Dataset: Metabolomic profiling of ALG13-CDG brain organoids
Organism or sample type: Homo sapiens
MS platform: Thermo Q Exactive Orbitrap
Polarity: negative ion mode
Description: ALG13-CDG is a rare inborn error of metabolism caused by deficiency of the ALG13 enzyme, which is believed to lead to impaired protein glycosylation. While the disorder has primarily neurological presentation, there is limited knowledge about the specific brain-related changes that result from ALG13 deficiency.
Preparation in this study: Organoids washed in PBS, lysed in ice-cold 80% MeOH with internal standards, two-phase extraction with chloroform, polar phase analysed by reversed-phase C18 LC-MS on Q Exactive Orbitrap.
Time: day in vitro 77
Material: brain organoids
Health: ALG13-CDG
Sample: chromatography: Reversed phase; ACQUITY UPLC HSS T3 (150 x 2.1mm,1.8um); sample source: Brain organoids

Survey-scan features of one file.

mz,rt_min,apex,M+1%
574.936,8.78,5.1e5,-
356.998,8.79,7.4e6,7
124.991,8.79,6.4e6,-
443.057,8.79,1.7e6,11
173.057,8.79,6.0e5,-
237.797,8.79,5.2e5,-
214.114,8.80,5.5e5,-
78.959,8.81,8.2e6,-
146.046,8.81,5.3e6,-
345.079,8.82,3.7e6,-
294.999,8.82,7.4e5,-
195.811,8.83,5.3e6,-
154.928,8.83,3.0e6,-
238.801,8.83,1.6e6,-
236.796,8.83,8.8e5,-
260.154,8.83,8.7e5,12
519.053,8.83,6.9e5,-
476.959,8.83,6.4e5,-
200.098,8.84,1.6e7,9
197.808,8.84,7.0e6,-
135.895,8.84,4.8e6,-
74.940,8.84,4.5e6,-
124.991,8.85,1.1e7,2
256.160,8.85,7.6e6,15
204.092,8.85,1.8e6,9
146.046,8.86,1.3e7,-
236.796,8.87,8.9e5,-
378.981,8.88,7.0e5,-
124.991,8.90,7.5e6,-
115.921,8.90,3.6e6,-
203.098,8.90,9.3e5,-
420.226,8.91,7.9e5,-
418.229,8.91,6.0e5,18
253.101,8.91,5.1e5,-
147.049,8.92,8.3e5,18
182.862,8.92,5.4e5,-
162.843,8.93,2.7e6,-
180.860,8.93,1.4e6,-
178.859,8.93,1.0e6,-
177.860,8.93,9.2e5,-
116.035,8.93,9.0e5,-
174.861,8.93,8.7e5,-
316.980,8.93,7.9e5,-
144.035,8.93,7.7e5,-
166.837,8.93,7.4e5,-
179.860,8.93,6.1e5,-
146.032,8.93,5.2e5,-
166.835,8.95,8.8e5,-
89.025,8.96,4.4e6,-
301.053,8.96,2.6e6,8
399.030,8.96,7.8e5,-
195.811,8.96,7.8e6,-
136.892,8.97,1.7e7,-
197.808,8.97,1.1e7,-
135.895,8.97,5.7e6,-
92.928,8.97,2.3e6,-
94.925,8.97,1.7e6,-
236.796,8.97,7.2e5,-
173.014,8.98,1.2e6,-
156.925,8.98,1.2e6,-
210.931,8.98,8.3e5,-
236.971,8.98,6.6e5,-
164.840,8.99,2.2e6,-
216.093,8.99,9.0e5,-
164.838,8.99,7.9e5,-
175.011,8.99,7.7e5,-
336.887,8.99,6.7e5,-
274.887,8.99,6.2e5,-
126.998,9.00,6.2e6,3
157.026,9.00,1.3e6,-
160.842,9.00,9.2e5,-
113.036,9.00,5.6e5,-
253.878,9.00,5.5e5,-
195.811,9.01,1.5e7,2
135.895,9.01,1.0e7,-
115.921,9.01,7.8e6,-
187.001,9.01,5.5e6,-
252.881,9.01,4.6e6,-
249.881,9.01,3.1e6,-
250.880,9.01,3.0e6,-
246.882,9.01,2.9e6,-
248.880,9.01,1.8e6,-
254.883,9.01,1.7e6,-
251.881,9.01,1.7e6,-
254.878,9.01,1.5e6,-
252.877,9.01,1.1e6,-
193.816,9.01,1.0e6,-
251.878,9.01,8.8e5,-
256.880,9.01,5.7e5,-
146.983,9.02,2.6e6,-
201.802,9.02,2.2e6,-
203.067,9.02,9.8e5,-
148.980,9.02,7.6e5,-
125.001,9.03,1.5e7,5
87.009,9.04,2.8e6,-
197.059,9.04,7.0e5,-
196.895,9.05,4.1e6,-
399.948,9.05,1.9e6,24
194.947,9.06,3.4e6,-
136.892,9.08,1.3e7,-
